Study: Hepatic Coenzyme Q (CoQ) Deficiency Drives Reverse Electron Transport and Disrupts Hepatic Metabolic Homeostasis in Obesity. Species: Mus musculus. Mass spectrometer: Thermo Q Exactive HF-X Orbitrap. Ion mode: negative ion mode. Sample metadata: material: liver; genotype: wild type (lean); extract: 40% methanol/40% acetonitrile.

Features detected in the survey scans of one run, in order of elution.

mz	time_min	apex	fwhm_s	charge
207.830	13.89	2.6e4	62	-
173.000	13.89	1.9e4	13	-
95.980	13.92	1.6e5	10	-
156.945	13.97	3.5e4	8	-
95.980	14.08	1.8e5	21	-
100.986	14.08	1.5e5	44	-
82.030	14.08	1.1e5	38	-
103.957	14.08	1.1e5	43	-
205.833	14.08	9.1e4	132	-
156.944	14.08	5.2e4	56	-
192.879	14.08	3.4e4	143	-
178.816	14.08	3.1e4	80	-
197.998	14.08	1.8e4	73	-
223.799	14.10	1.0e5	113	-
114.920	14.10	7.2e4	150	-
116.899	14.10	6.5e4	129	-
221.801	14.13	9.6e4	134	-
101.061	14.15	2.0e5	32	-
114.921	14.15	1.1e5	145	-
160.908	14.15	7.0e4	144	-
214.798	14.15	3.3e4	55	-
212.800	14.15	3.1e4	72	-
207.830	14.15	3.0e4	72	-
178.986	14.15	2.7e4	27	-
290.188	14.15	2.2e4	41	-
234.762	14.17	1.5e5	47	-
230.766	14.17	1.4e5	52	-
236.759	14.17	4.9e4	51	-
118.897	14.17	3.4e4	96	-
216.796	14.17	1.9e4	27	-
158.910	14.24	1.5e5	36	-
116.900	14.24	1.0e5	131	-
203.835	14.24	9.9e4	132	-
138.860	14.24	5.6e4	86	-
116.918	14.24	3.6e4	144	-
140.987	14.24	2.4e4	25	-
100.986	14.34	1.2e5	12	-
141.048	14.34	1.8e4	10	-
94.998	14.34	1.8e4	24	-
264.926	14.67	7.0e4	137	-
386.921	14.67	4.4e4	102	-
222.915	14.67	3.3e4	98	-
316.950	14.67	1.8e4	12	-
240.964	14.69	1.8e5	260	-
121.030	14.69	1.8e5	14	-
100.986	14.69	1.6e5	18	-
280.957	14.69	1.5e5	105	-
322.967	14.69	1.3e5	238	-
82.030	14.69	1.1e5	69	-
198.954	14.69	1.1e5	107	-
179.038	14.69	9.2e4	46	-
346.929	14.69	9.1e4	145	-
119.035	14.69	9.0e4	74	-
304.918	14.69	8.2e4	97	-
142.996	14.69	7.0e4	319	-
238.946	14.69	2.9e4	79	-
212.835	14.69	2.7e4	72	-
298.901	14.69	2.2e4	29	-
452.893	14.69	2.0e4	57	-
146.909	14.69	1.8e4	97	-
96.977	14.72	1.2e5	11	-
262.907	14.72	2.4e4	99	-
136.863	14.74	1.9e5	30	-
158.911	14.74	1.3e5	34	-
362.960	14.74	6.7e4	110	-
136.967	14.74	4.2e4	76	-
370.890	14.74	3.4e4	101	-
78.967	14.74	2.9e4	149	-
236.879	14.74	2.8e4	146	-
95.980	14.76	1.8e5	18	-
178.986	14.76	3.1e4	54	-
120.017	14.76	2.8e4	155	-
172.917	14.76	1.8e4	12	-
134.866	14.81	1.5e5	24	-
156.999	14.81	2.7e4	152	-
214.833	14.81	2.2e4	141	-
328.879	14.88	1.7e4	104	-
98.972	14.95	2.0e5	10	-
100.986	15.02	1.3e5	8	-
140.987	15.07	1.9e4	11	-
100.986	15.16	1.1e5	11	-
136.863	15.25	1.6e5	15	-
87.045	15.25	6.5e4	311	-
380.904	15.25	4.7e4	84	-
236.992	15.25	2.5e4	137	-
214.985	15.27	6.2e4	148	-
364.873	15.30	2.5e4	36	-
462.907	15.30	2.1e4	60	-
112.923	15.34	1.9e5	9	-
446.876	15.34	2.2e4	25	-
187.098	15.34	1.9e4	118	-
330.964	15.34	1.9e4	25	-
141.048	15.34	1.9e4	49	-
134.866	15.37	1.7e5	15	-
158.911	15.37	1.2e5	18	-
356.943	15.37	5.3e4	22	-
217.061	15.37	2.8e4	15	-
257.999	15.37	2.1e4	25	-
422.915	15.39	5.5e4	29	-
372.974	15.39	1.9e4	25	-
504.918	15.41	2.4e4	28	-
112.923	15.44	1.9e5	18	-
234.976	15.44	6.5e4	345	-
398.954	15.44	6.4e4	24	1
235.974	15.44	5.0e4	22	-
165.019	15.44	4.8e4	37	-
480.957	15.44	3.2e4	23	-
158.993	15.44	2.2e4	21	-
562.960	15.44	2.2e4	18	-
580.904	15.44	2.1e4	15	-
115.004	15.44	2.1e4	22	-
236.971	15.44	2.1e4	47	-
140.986	15.44	2.0e4	38	-
283.029	15.44	1.8e4	25	-
220.996	15.46	2.0e5	22	1
374.992	15.46	1.7e5	15	1
96.976	15.46	1.3e5	77	-
338.999	15.46	1.0e5	116	-
290.971	15.46	9.5e4	22	1
381.009	15.46	7.5e4	30	1
340.912	15.46	4.4e4	87	-
438.946	15.46	4.4e4	22	-
316.950	15.46	3.1e4	18	-
236.870	15.46	2.3e4	17	-
496.988	15.46	2.3e4	18	-
520.949	15.46	2.1e4	18	-
236.916	15.49	1.8e5	9	-
238.912	15.49	1.1e5	9	-
178.945	15.49	8.6e4	9	-
240.871	15.49	6.3e4	10	-
238.870	15.49	3.9e4	11	-
296.937	15.49	3.9e4	7	-
237.871	15.49	3.7e4	11	-
156.997	15.49	3.7e4	20	-
175.953	15.49	3.5e4	20	-
156.943	15.49	3.1e4	20	-
314.894	15.49	3.1e4	7	-
234.872	15.49	3.0e4	15	-
237.916	15.49	2.8e4	7	-
217.063	15.49	2.5e4	10	-
242.873	15.49	2.1e4	15	-
315.927	15.49	2.1e4	10	-
239.871	15.49	2.1e4	10	-
177.949	15.49	2.0e4	10	-
463.012	15.49	2.0e4	23	-
556.943	15.49	1.9e4	15	-
332.982	15.51	1.2e5	18	-
248.961	15.51	6.3e4	22	-
456.995	15.51	6.1e4	15	1
414.985	15.51	6.1e4	20	-
178.986	15.51	5.6e4	22	-
294.942	15.51	5.5e4	10	-
274.940	15.51	4.6e4	28	-
260.952	15.51	2.8e4	9	-
136.975	15.51	2.6e4	38	-
232.929	15.51	2.5e4	25	-
235.920	15.51	2.3e4	11	-
514.932	15.51	2.0e4	11	-
498.901	15.51	2.0e4	15	-
240.908	15.51	1.9e4	8	-
638.946	15.51	1.8e4	15	-
192.912	15.53	1.6e5	6	-
273.891	15.53	1.6e5	7	-
114.934	15.53	1.0e5	6	-
236.953	15.53	9.3e4	6	-
255.881	15.53	7.5e4	7	-
196.902	15.53	7.0e4	6	-
144.916	15.53	6.9e4	7	-
273.883	15.53	5.9e4	6	-
118.927	15.53	5.3e4	7	-
177.903	15.53	4.1e4	7	-
254.959	15.53	3.5e4	7	-
274.891	15.53	3.2e4	7	-
196.905	15.53	3.0e4	7	-
141.921	15.53	2.9e4	6	-
187.906	15.53	2.5e4	6	-
100.926	15.53	2.4e4	7	-
350.861	15.53	2.3e4	7	-
75.009	15.53	2.3e4	45	-
351.868	15.53	2.1e4	10	-
176.895	15.53	1.9e4	6	-
352.856	15.53	1.7e4	7	-
95.980	15.56	1.2e5	7	-
191.020	15.56	1.1e5	21	-
276.941	15.56	3.4e4	11	-
78.959	15.58	1.1e5	20	-
178.973	15.58	3.7e4	29	-
129.056	15.58	2.9e4	176	-
278.001	15.60	2.5e4	69	-
100.986	15.63	1.2e5	13	-
95.980	15.65	1.9e5	6	-
101.061	15.65	1.7e5	6	-
123.902	15.67	1.9e5	16	-
147.030	15.67	2.5e4	152	-
94.998	15.67	2.4e4	13	-
178.984	15.70	7.1e4	10	-
257.015	15.70	4.8e4	97	-
167.984	15.72	3.4e4	146	-
179.038	15.75	1.0e5	16	1
227.005	15.75	8.8e4	61	-
